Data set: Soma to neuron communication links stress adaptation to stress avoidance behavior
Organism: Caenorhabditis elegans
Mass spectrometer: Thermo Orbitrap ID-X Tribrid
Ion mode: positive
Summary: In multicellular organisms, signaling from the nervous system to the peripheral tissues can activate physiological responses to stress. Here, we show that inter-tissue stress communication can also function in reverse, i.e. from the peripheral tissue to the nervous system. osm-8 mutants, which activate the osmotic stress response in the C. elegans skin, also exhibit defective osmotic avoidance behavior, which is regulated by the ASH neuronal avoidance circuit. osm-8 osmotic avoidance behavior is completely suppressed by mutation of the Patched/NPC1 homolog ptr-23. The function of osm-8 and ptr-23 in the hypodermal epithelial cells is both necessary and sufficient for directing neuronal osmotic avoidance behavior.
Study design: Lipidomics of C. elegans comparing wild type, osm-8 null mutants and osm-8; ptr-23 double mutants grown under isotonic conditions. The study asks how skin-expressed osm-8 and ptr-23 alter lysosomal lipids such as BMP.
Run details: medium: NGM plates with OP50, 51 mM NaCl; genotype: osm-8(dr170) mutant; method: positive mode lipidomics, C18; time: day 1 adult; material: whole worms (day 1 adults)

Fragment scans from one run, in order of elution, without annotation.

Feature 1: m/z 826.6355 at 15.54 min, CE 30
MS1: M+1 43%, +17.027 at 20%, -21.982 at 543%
156.1009 1,
162.1513 1,
184.0731 23,
475.9888 1,
486.9438 1,
826.6367 100

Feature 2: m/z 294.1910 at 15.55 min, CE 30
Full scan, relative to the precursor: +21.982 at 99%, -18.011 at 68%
82.1796 86,
95.1751 97,
251.8889 100

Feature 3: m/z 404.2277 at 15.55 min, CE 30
51.6195 25,
59.0602 34,
60.0807 26,
74.5025 24,
88.1120 100,
212.5038 22

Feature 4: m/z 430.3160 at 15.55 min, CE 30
88.1119 100,
102.1284 19,
241.0921 19,
393.1609 17

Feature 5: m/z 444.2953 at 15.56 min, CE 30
88.1118 100,
105.9370 58,
110.0378 56,
141.9505 50,
177.0039 52,
323.9629 54,
340.9627 52

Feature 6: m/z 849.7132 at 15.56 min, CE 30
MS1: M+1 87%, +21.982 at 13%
107.9175 45,
184.0734 100,
268.2638 48,
624.5939 100

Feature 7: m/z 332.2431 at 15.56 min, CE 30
59.0602 52,
88.1119 100,
100.9740 42,
115.1451 39,
146.8155 49

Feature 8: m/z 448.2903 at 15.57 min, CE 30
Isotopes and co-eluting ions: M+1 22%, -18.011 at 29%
59.0604 24,
88.1118 100,
111.0808 12,
326.3626 13

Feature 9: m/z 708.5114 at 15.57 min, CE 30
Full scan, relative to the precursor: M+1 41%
439.2024 14,
495.2668 92,
496.2695 10,
550.8757 5,
551.3280 100,
551.4312 7,
552.3323 9,
607.3914 74,
608.3894 7,
663.4547 28

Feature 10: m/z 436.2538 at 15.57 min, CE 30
56.9018 6,
56.9785 5,
71.0855 18,
78.9828 7,
141.9564 5,
149.0231 100,
167.0336 27,
366.0264 6

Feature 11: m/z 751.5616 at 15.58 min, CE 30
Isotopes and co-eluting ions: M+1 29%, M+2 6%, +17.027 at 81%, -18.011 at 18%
88.1119 100,
89.1154 15,
120.9662 9,
164.0083 17,
346.0697 6,
356.0632 5,
449.2971 5,
462.2693 5,
618.4570 6,
708.4986 10

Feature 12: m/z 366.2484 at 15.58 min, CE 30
50.9956 100,
97.9056 79,
284.2961 96

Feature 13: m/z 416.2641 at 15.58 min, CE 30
59.0605 35,
63.9923 26,
73.0475 25,
74.0963 27,
88.1119 100,
102.1276 40,
125.0951 27

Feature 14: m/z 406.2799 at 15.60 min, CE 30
51.4043 47,
54.6151 45,
58.5400 47,
77.1182 47,
82.6491 46,
87.6558 43,
88.1119 100,
91.5068 45,
92.7262 46,
113.0603 49

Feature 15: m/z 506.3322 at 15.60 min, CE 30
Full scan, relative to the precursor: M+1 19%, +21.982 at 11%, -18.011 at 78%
82.5797 22,
88.1120 100,
140.8300 21,
167.8115 19,
351.5252 23

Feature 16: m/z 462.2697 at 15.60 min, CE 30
59.0602 36,
88.1122 100,
102.1277 81,
128.8441 27

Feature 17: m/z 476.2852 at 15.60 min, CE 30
59.0603 71,
88.1119 100,
147.1352 35,
185.2405 36,
410.9727 36

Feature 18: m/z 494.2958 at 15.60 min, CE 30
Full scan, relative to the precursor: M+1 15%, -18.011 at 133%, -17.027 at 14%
57.0885 91,
59.0601 88,
88.1120 85,
92.1195 100,
102.1271 95,
403.2154 83,
407.2893 76,
412.0423 85

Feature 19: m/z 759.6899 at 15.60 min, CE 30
81.0698 3,
95.0855 2,
101.8704 2,
109.1016 2,
121.1011 2,
133.8760 2,
184.0519 3,
184.0732 100,
184.0946 2,
185.0774 2,
189.2008 2,
568.8714 2,
617.5528 3,
618.5538 36,
618.6797 3,
619.5554 3

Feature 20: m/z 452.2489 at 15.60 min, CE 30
51.9729 46,
89.0595 100,
114.9334 50,
239.1492 57,
413.1761 64

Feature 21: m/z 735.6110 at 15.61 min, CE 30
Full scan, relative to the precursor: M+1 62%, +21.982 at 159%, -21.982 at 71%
479.1382 11,
523.1014 9,
675.4013 9,
735.6133 100

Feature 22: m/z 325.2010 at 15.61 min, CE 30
78.4700 66,
96.4212 64,
123.0801 100,
154.3921 63,
154.7498 64,
232.3323 69

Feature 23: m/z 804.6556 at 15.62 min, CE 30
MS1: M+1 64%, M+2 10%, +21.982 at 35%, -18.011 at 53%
184.0739 57,
268.2642 56,
606.5881 28,
624.5945 100,
628.2883 15,
638.2344 16

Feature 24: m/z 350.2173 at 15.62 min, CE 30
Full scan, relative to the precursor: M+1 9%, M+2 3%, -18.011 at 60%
60.3099 98,
101.2495 100

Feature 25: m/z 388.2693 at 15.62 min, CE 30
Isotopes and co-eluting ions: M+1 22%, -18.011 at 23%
52.3193 13,
66.7076 13,
84.5626 14,
84.9392 12,
88.1119 100,
138.9549 12,
142.2804 12

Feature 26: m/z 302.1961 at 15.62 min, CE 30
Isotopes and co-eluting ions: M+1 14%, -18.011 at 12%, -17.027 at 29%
66.2991 87,
77.3271 78,
83.3301 88,
94.7652 81,
100.9465 82,
114.2325 100,
131.2728 64,
186.2926 79,
193.7321 85,
230.2472 78,
298.9709 99

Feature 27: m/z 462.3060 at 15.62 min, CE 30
74.0960 29,
87.0437 29,
88.1119 82,
102.1276 100,
244.8886 28

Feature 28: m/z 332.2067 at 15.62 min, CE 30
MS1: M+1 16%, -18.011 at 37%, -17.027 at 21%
54.7731 58,
88.1119 100,
96.5160 57,
114.4796 56

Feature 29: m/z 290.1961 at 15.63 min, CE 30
51.0456 27,
57.0118 29,
77.9534 29,
127.0749 40,
169.0859 100,
235.1263 30

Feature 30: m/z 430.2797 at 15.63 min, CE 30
56.8592 22,
66.2075 20,
66.4220 19,
88.1119 100,
102.1275 32,
187.5958 20,
198.7466 22,
226.9029 20
